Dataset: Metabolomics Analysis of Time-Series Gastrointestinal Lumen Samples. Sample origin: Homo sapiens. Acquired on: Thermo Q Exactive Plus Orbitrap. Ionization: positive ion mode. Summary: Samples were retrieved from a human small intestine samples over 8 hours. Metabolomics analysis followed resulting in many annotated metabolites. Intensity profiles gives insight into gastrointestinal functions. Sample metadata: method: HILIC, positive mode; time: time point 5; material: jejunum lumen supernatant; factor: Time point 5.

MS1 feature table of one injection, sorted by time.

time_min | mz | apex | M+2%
6.89 | 713.0686 | 2.9e5 | -
6.89 | 711.0714 | 2.6e5 | -
6.89 | 715.0657 | 2.2e5 | -
6.91 | 263.1435 | 3.7e5 | -
6.91 | 145.1088 | 2.3e6 | -
6.91 | 142.0866 | 7.6e5 | -
6.91 | 279.1382 | 4.0e5 | -
6.92 | 84.9114 | 9.2e5 | -
6.92 | 332.2189 | 1.8e5 | -
6.93 | 450.1769 | 1.7e6 | -
6.93 | 102.1280 | 1.2e6 | -
6.93 | 158.1180 | 9.2e5 | -
6.93 | 354.1196 | 6.8e5 | -
6.93 | 86.9089 | 3.7e5 | -
6.93 | 359.2297 | 3.0e5 | -
6.93 | 383.4004 | 2.1e5 | -
6.94 | 142.0867 | 1.7e6 | -
6.94 | 399.1771 | 9.4e5 | -
6.94 | 354.1402 | 8.3e5 | -
6.94 | 284.1348 | 7.5e5 | -
6.94 | 146.1179 | 2.4e5 | -
6.94 | 214.1092 | 2.1e5 | -
6.94 | 118.0654 | 2.4e6 | -
6.94 | 139.1233 | 2.1e6 | -
6.94 | 214.0353 | 4.5e5 | -
6.94 | 511.3753 | 3.2e5 | -
6.94 | 416.1772 | 2.5e5 | -
6.94 | 310.1506 | 1.9e5 | -
6.97 | 431.3854 | 2.4e5 | -
6.97 | 249.0618 | 1.9e5 | -
6.98 | 75.1000 | 1.1e6 | -
6.98 | 227.0797 | 4.0e5 | -
6.98 | 417.2382 | 2.9e5 | -
6.98 | 425.2891 | 2.8e5 | -
6.98 | 218.1504 | 2.0e5 | -
6.98 | 257.1119 | 2.0e5 | -
6.98 | 196.1221 | 8.3e5 | -
6.98 | 194.1089 | 7.9e5 | -
6.98 | 128.1309 | 6.3e5 | -
6.98 | 235.1299 | 5.4e5 | -
6.98 | 211.1356 | 2.7e5 | -
6.98 | 251.1041 | 2.2e5 | -
6.98 | 421.2431 | 2.0e5 | -
6.99 | 131.1182 | 2.1e6 | -
6.99 | 399.2613 | 1.3e6 | -
6.99 | 114.0917 | 8.8e5 | -
7.00 | 402.2010 | 1.7e6 | -
7.00 | 103.0545 | 7.6e5 | -
7.00 | 438.2721 | 5.4e5 | -
7.00 | 316.2239 | 4.4e5 | -
7.00 | 418.1748 | 4.3e5 | -
7.00 | 263.0769 | 3.9e5 | -
7.00 | 425.2765 | 3.0e5 | -
7.00 | 285.0590 | 2.6e5 | -
7.00 | 307.1144 | 2.2e5 | -
7.00 | 149.0602 | 2.1e5 | -
7.00 | 376.1012 | 2.0e5 | -
7.00 | 781.4135 | 1.9e5 | -
7.01 | 173.1307 | 2.0e6 | -
7.01 | 127.1250 | 7.9e5 | -
7.01 | 429.1379 | 6.5e5 | -
7.01 | 424.2565 | 5.8e5 | -
7.01 | 359.2298 | 3.9e5 | -
7.01 | 424.1823 | 2.0e5 | -
7.01 | 88.0759 | 2.5e6 | -
7.01 | 113.1076 | 2.1e6 | -
7.01 | 452.2138 | 4.1e5 | -
7.01 | 332.2189 | 2.0e5 | -
7.02 | 244.0935 | 2.5e6 | -
7.02 | 112.0508 | 2.1e6 | -
7.02 | 317.0853 | 5.4e5 | -
7.02 | 308.1348 | 5.1e5 | -
7.02 | 266.0754 | 4.5e5 | -
7.02 | 146.9807 | 2.2e5 | -
7.04 | 282.0495 | 1.3e6 | -
7.04 | 333.0592 | 9.7e5 | -
7.04 | 415.1010 | 4.4e5 | -
7.04 | 292.1749 | 3.3e5 | -
7.04 | 226.1560 | 2.3e5 | -
7.05 | 102.1280 | 1.3e6 | -
7.05 | 112.8960 | 8.0e5 | -
7.05 | 424.2835 | 2.1e5 | -
7.05 | 88.0759 | 2.4e6 | -
7.05 | 214.0319 | 5.5e5 | -
7.05 | 280.8193 | 2.6e5 | -
7.05 | 180.1600 | 2.0e5 | -
7.05 | 282.8167 | 1.9e5 | -
7.08 | 88.0760 | 2.2e6 | -
7.08 | 460.7691 | 3.7e5 | -
7.08 | 710.6559 | 2.4e5 | -
7.08 | 712.6537 | 2.1e5 | -
7.09 | 206.8865 | 1.5e6 | -
7.09 | 458.7711 | 8.1e5 | -
7.09 | 542.7327 | 8.0e5 | 57
7.09 | 156.0425 | 6.1e5 | -
7.09 | 374.8095 | 5.0e5 | -
7.09 | 626.6946 | 3.4e5 | -
7.09 | 189.0529 | 3.4e5 | -
7.09 | 794.6174 | 2.4e5 | -
7.09 | 376.8076 | 1.9e5 | -
7.09 | 234.1261 | 2.8e5 | -
7.09 | 796.6158 | 2.1e5 | -
7.10 | 208.8850 | 3.0e5 | -
7.10 | 628.6927 | 2.2e5 | -
7.11 | 116.1073 | 6.5e5 | -
7.11 | 263.1397 | 3.1e5 | -
7.11 | 392.2191 | 2.4e5 | -
7.13 | 208.0143 | 7.5e5 | -
7.13 | 214.1464 | 5.2e5 | -
7.13 | 141.1588 | 1.3e6 | -
7.13 | 218.0771 | 1.2e6 | -
7.13 | 95.1532 | 3.8e5 | -
7.13 | 302.0386 | 2.8e5 | -
7.14 | 399.2612 | 3.2e5 | -
7.14 | 214.1128 | 2.0e5 | -
7.14 | 386.0000 | 2.0e5 | -
7.15 | 214.0711 | 2.3e5 | -
7.16 | 118.0654 | 2.0e6 | -
7.16 | 191.0322 | 2.9e5 | -
7.16 | 325.1532 | 9.8e5 | -
7.16 | 202.1555 | 8.7e5 | -
7.16 | 145.0992 | 7.1e5 | -
7.16 | 84.0809 | 3.6e5 | -
7.16 | 143.6262 | 1.9e5 | -
7.16 | 144.5806 | 1.9e5 | -
7.17 | 74.1082 | 2.6e5 | -
7.18 | 274.8740 | 2.3e5 | -
7.19 | 139.1233 | 2.4e6 | -
7.19 | 113.1076 | 2.5e6 | -
7.19 | 112.8960 | 4.9e5 | -
7.19 | 302.2080 | 2.4e5 | -
7.19 | 260.1518 | 2.2e5 | -
7.20 | 102.1280 | 1.3e6 | -
7.20 | 115.1233 | 1.3e6 | -
7.20 | 416.2514 | 2.6e5 | -
7.20 | 195.1580 | 2.2e5 | -
7.21 | 214.0346 | 5.1e5 | -
7.22 | 231.0384 | 3.9e5 | -
7.23 | 102.1280 | 1.4e6 | -
7.24 | 77.0388 | 1.3e6 | -
7.24 | 214.1456 | 5.4e5 | -
7.24 | 198.1773 | 1.9e5 | -
7.26 | 115.1233 | 1.5e6 | -
7.26 | 84.0809 | 4.5e5 | -
7.26 | 88.0759 | 2.5e6 | -
7.26 | 102.1280 | 1.5e6 | -
7.26 | 229.1553 | 3.6e5 | -
7.26 | 336.1927 | 2.2e5 | -
7.27 | 85.0286 | 2.2e5 | -
7.28 | 206.1362 | 4.2e5 | -
7.30 | 86.0966 | 1.8e6 | -
7.30 | 126.1369 | 1.6e6 | -
7.30 | 115.1233 | 1.6e6 | -
7.30 | 185.1963 | 1.3e6 | -
7.30 | 165.0991 | 4.5e5 | -
7.30 | 64.1032 | 3.4e5 | -
7.30 | 66.1156 | 2.6e5 | -
7.30 | 176.1397 | 2.4e5 | -
7.30 | 140.0685 | 2.0e5 | -
7.30 | 149.1251 | 5.9e5 | -
7.30 | 128.1404 | 5.8e5 | -
7.31 | 359.2297 | 7.7e5 | -
7.31 | 214.1479 | 5.1e5 | -
7.31 | 385.0904 | 4.7e5 | -
7.31 | 397.1856 | 3.7e5 | -
7.31 | 381.2119 | 3.4e5 | -
7.31 | 74.1083 | 3.3e5 | -
7.32 | 141.1587 | 1.1e6 | -
7.32 | 369.1164 | 6.5e5 | -
7.32 | 95.1531 | 3.7e5 | -
7.32 | 186.1291 | 3.6e5 | -
7.33 | 115.0869 | 2.7e5 | -
7.33 | 244.0801 | 2.2e5 | -
7.33 | 322.0556 | 4.1e5 | -
7.34 | 284.0997 | 8.1e5 | -
7.34 | 456.2827 | 3.7e5 | -
7.34 | 306.0816 | 3.6e5 | -
7.34 | 152.0571 | 3.5e5 | -
7.35 | 118.0654 | 1.9e6 | -
7.36 | 102.1280 | 1.4e6 | -
7.38 | 88.0759 | 2.3e6 | -
7.38 | 229.1553 | 1.1e6 | -
7.38 | 72.0810 | 8.2e5 | -
7.38 | 224.1136 | 2.2e5 | -
7.38 | 246.0956 | 2.1e5 | -
7.41 | 75.0999 | 1.9e6 | -
7.41 | 62.0604 | 1.7e6 | -
7.41 | 116.1073 | 1.0e6 | -
7.41 | 129.1217 | 2.2e6 | -
7.41 | 112.0952 | 4.2e5 | -
7.43 | 72.0810 | 7.4e5 | -
7.43 | 88.1123 | 7.0e5 | -
7.44 | 527.3201 | 3.2e5 | -
7.44 | 214.0357 | 2.9e5 | -
7.45 | 115.1233 | 1.6e6 | -
7.45 | 247.0796 | 2.4e5 | -
7.46 | 287.0745 | 2.2e5 | -
7.46 | 72.0810 | 7.8e5 | -
7.47 | 140.1267 | 3.0e5 | -
7.47 | 87.0919 | 2.9e5 | -
7.47 | 117.1025 | 2.1e5 | -
7.49 | 217.1550 | 3.8e5 | -
7.51 | 214.0358 | 3.8e5 | -
7.51 | 225.0353 | 2.4e5 | -
7.51 | 282.1205 | 1.7e6 | -
7.54 | 182.0793 | 1.8e6 | -
7.54 | 150.0587 | 1.0e6 | -
7.54 | 214.0321 | 5.3e5 | -
7.54 | 139.0524 | 2.1e5 | -
7.54 | 141.0741 | 2.1e5 | -
7.54 | 429.1378 | 1.9e5 | -
7.54 | 202.0731 | 1.8e5 | -
7.55 | 141.0823 | 7.2e5 | -
7.55 | 157.1027 | 6.1e5 | -
7.55 | 112.1033 | 3.3e5 | -
7.55 | 176.0113 | 2.8e5 | -
7.55 | 116.0473 | 2.2e5 | -
7.56 | 501.7428 | 3.1e5 | -
7.57 | 261.0589 | 3.0e5 | -
7.57 | 176.0923 | 2.7e5 | -
7.57 | 407.1168 | 2.1e5 | -
7.58 | 70.0653 | 9.3e5 | -
7.58 | 106.0866 | 8.1e5 | -
7.58 | 237.1241 | 2.6e5 | -
7.59 | 203.0028 | 5.0e5 | -
7.59 | 88.0759 | 2.4e6 | -
7.59 | 118.0654 | 1.9e6 | -
7.59 | 220.0305 | 4.9e5 | -
7.59 | 433.2379 | 2.4e5 | -
7.60 | 318.0887 | 8.0e5 | -
7.60 | 244.0799 | 7.3e5 | -
7.60 | 333.0592 | 4.4e5 | -
7.60 | 64.0161 | 3.3e5 | -
7.61 | 75.1000 | 2.0e6 | -
7.61 | 312.1297 | 2.2e5 | -
7.61 | 86.0603 | 1.8e5 | -
7.62 | 330.2032 | 8.7e5 | -
7.62 | 247.0794 | 2.5e5 | -
7.62 | 122.0815 | 2.0e5 | -
7.63 | 194.1182 | 1.8e6 | -
7.63 | 414.0466 | 1.0e6 | -
7.63 | 140.0686 | 7.8e5 | -
7.63 | 255.0960 | 6.7e5 | -
7.63 | 324.0147 | 5.8e5 | -
7.63 | 221.0253 | 5.0e5 | -
7.63 | 282.9966 | 3.6e5 | -
7.63 | 281.1503 | 2.5e5 | -
7.64 | 399.1272 | 5.1e5 | -
7.64 | 306.1457 | 3.6e5 | -
7.64 | 391.1028 | 2.2e5 | -
7.66 | 145.0499 | 1.4e6 | -
7.66 | 223.1084 | 5.6e5 | -
7.66 | 135.1019 | 5.4e5 | -
7.66 | 206.0606 | 2.2e5 | -
7.67 | 203.1083 | 9.0e5 | -
7.67 | 214.1499 | 4.4e5 | -
7.67 | 257.0278 | 2.6e5 | -
7.68 | 118.0654 | 1.6e6 | -
7.68 | 88.1123 | 8.0e5 | -
7.68 | 181.0903 | 3.8e5 | -
7.69 | 203.0442 | 2.0e6 | -
7.69 | 127.0393 | 8.2e5 | -
7.69 | 290.0767 | 4.9e5 | -
7.69 | 214.0323 | 4.8e5 | -
7.69 | 203.0355 | 4.5e5 | -
7.69 | 202.2569 | 3.0e5 | -
7.69 | 287.0745 | 2.8e5 | -
7.69 | 203.8541 | 2.4e5 | -
7.69 | 162.0765 | 2.2e5 | -
7.69 | 85.0286 | 1.6e6 | -
7.69 | 163.0605 | 5.1e5 | -
7.69 | 87.0919 | 2.4e5 | -
7.70 | 198.0979 | 2.2e6 | -
7.70 | 75.1000 | 2.1e6 | -
7.70 | 203.1055 | 1.3e6 | -
7.70 | 203.0675 | 5.8e5 | -
7.70 | 74.1082 | 3.8e5 | -
7.70 | 69.0337 | 2.6e5 | -
7.70 | 118.1229 | 2.5e5 | -
7.71 | 203.0420 | 2.1e6 | -
7.71 | 88.0761 | 1.9e6 | -
7.71 | 203.0387 | 8.7e5 | -
7.71 | 203.0708 | 5.1e5 | -
7.71 | 158.0677 | 2.8e5 | -
7.71 | 246.0955 | 2.3e5 | -
7.71 | 99.0443 | 2.1e5 | -
7.71 | 214.1092 | 2.0e5 | -
7.72 | 70.0654 | 1.6e6 | -
7.72 | 115.1233 | 1.5e6 | -
7.72 | 97.0287 | 3.7e5 | -
7.72 | 288.1928 | 3.7e5 | -
7.72 | 200.0449 | 1.9e5 | -
7.73 | 88.0759 | 2.0e6 | -
7.73 | 74.0982 | 6.9e5 | -
7.73 | 74.0996 | 3.2e5 | -
7.73 | 69.0450 | 2.4e5 | -
7.73 | 536.7366 | 1.9e5 | -
7.74 | 305.0850 | 3.3e5 | -
7.75 | 203.0027 | 5.9e5 | -
7.75 | 233.0640 | 2.4e5 | -
7.76 | 202.0692 | 6.5e5 | -
7.76 | 291.1059 | 6.2e5 | -
7.76 | 180.0498 | 4.4e5 | -
7.76 | 203.1395 | 4.3e5 | -
7.76 | 187.1194 | 4.2e5 | -
7.77 | 75.1000 | 2.1e6 | -
7.77 | 126.1369 | 1.0e6 | -
7.77 | 537.2616 | 4.0e5 | -
7.77 | 140.1267 | 3.1e5 | -
7.79 | 70.0653 | 1.9e6 | -
7.79 | 102.1280 | 1.5e6 | -
7.79 | 214.0344 | 4.3e5 | -
7.79 | 74.0850 | 3.6e5 | -
7.79 | 162.1129 | 2.4e6 | -
7.80 | 88.0759 | 1.9e6 | -
7.80 | 74.1087 | 3.5e5 | -
7.80 | 189.1249 | 3.5e5 | -
7.80 | 215.1395 | 2.9e5 | -
7.82 | 90.9769 | 2.4e6 | -
7.83 | 104.0709 | 5.6e5 | -
7.83 | 124.1183 | 6.0e5 | -
7.83 | 205.0470 | 3.7e5 | -
7.83 | 569.8035 | 2.6e5 | -
7.84 | 122.1086 | 1.5e6 | -
7.84 | 77.1093 | 9.8e5 | -
7.84 | 205.0868 | 4.1e5 | -
7.84 | 184.0949 | 4.0e5 | -
7.84 | 146.1180 | 3.3e5 | -
7.84 | 101.0600 | 2.3e5 | -
7.84 | 185.1153 | 2.2e5 | -
7.85 | 170.1008 | 1.2e6 | -
7.85 | 241.1554 | 5.3e5 | -
7.85 | 770.8523 | 2.7e5 | -
7.86 | 227.0509 | 1.6e6 | -
7.86 | 341.0441 | 8.0e5 | -
7.86 | 166.1289 | 2.2e5 | -
7.86 | 158.9645 | 1.9e6 | -
7.86 | 634.8780 | 4.5e5 | -
7.86 | 74.1081 | 3.5e5 | -
7.86 | 306.0760 | 3.4e5 | -
7.86 | 173.0790 | 3.1e5 | -
7.86 | 838.8404 | 2.9e5 | -
7.86 | 167.1360 | 2.8e5 | -
7.86 | 125.1306 | 2.8e5 | -
7.86 | 135.0032 | 2.2e5 | -
7.86 | 160.0348 | 2.0e5 | -
7.86 | 158.0677 | 1.8e5 | -
7.87 | 88.0759 | 2.1e6 | -
7.87 | 64.0161 | 1.7e6 | -
7.87 | 225.0352 | 1.5e6 | -
7.87 | 115.1233 | 1.5e6 | -
7.87 | 362.9274 | 1.4e6 | -
7.87 | 77.0388 | 1.4e6 | -
7.87 | 295.0385 | 1.3e6 | -
7.87 | 430.9149 | 1.2e6 | -
7.87 | 498.9024 | 8.1e5 | -
7.87 | 294.9399 | 7.7e5 | -
7.87 | 167.0788 | 5.1e5 | -
7.87 | 218.1519 | 4.4e5 | -
7.87 | 129.0549 | 4.2e5 | -
7.87 | 169.1704 | 4.0e5 | -
7.87 | 188.1173 | 3.8e5 | -
7.87 | 220.1681 | 2.4e5 | -
7.87 | 165.0138 | 2.1e5 | -
7.88 | 271.0410 | 5.4e5 | -
7.88 | 104.9926 | 4.5e5 | -
7.88 | 702.8652 | 3.9e5 | -
7.88 | 431.0136 | 3.6e5 | -
7.89 | 219.1343 | 2.0e5 | -
7.89 | 477.0192 | 5.9e5 | -
7.89 | 246.1457 | 2.7e5 | -
7.90 | 147.0656 | 3.5e5 | -
7.90 | 182.0819 | 3.4e5 | -
7.91 | 205.1224 | 1.0e6 | -
7.91 | 205.0836 | 6.8e5 | -
7.92 | 129.0549 | 4.8e5 | -
7.92 | 277.0903 | 1.3e6 | -
7.92 | 72.0810 | 1.3e6 | -
7.92 | 143.0819 | 2.0e5 | -
7.93 | 183.0869 | 1.8e6 | -
7.93 | 205.0125 | 8.1e5 | -
7.93 | 165.0763 | 3.7e5 | -
7.93 | 200.1136 | 2.4e5 | -
7.93 | 451.7775 | 2.3e5 | -
7.94 | 115.1233 | 2.1e6 | -
7.94 | 566.8903 | 6.3e5 | -
7.94 | 484.7505 | 4.5e5 | -
7.94 | 518.7442 | 2.2e5 | -
7.95 | 102.1280 | 1.9e6 | -
7.95 | 75.0936 | 3.0e5 | -
7.96 | 214.1473 | 5.9e5 | -
7.97 | 123.1149 | 2.4e6 | -
7.97 | 72.0810 | 1.7e6 | -
7.97 | 163.1333 | 9.3e5 | -
7.97 | 83.0606 | 6.9e5 | -
7.97 | 144.1387 | 3.3e5 | -
7.97 | 221.0429 | 2.1e5 | -
7.97 | 142.1424 | 1.9e5 | -
7.98 | 118.0654 | 2.2e6 | -
7.98 | 141.0662 | 1.6e6 | -
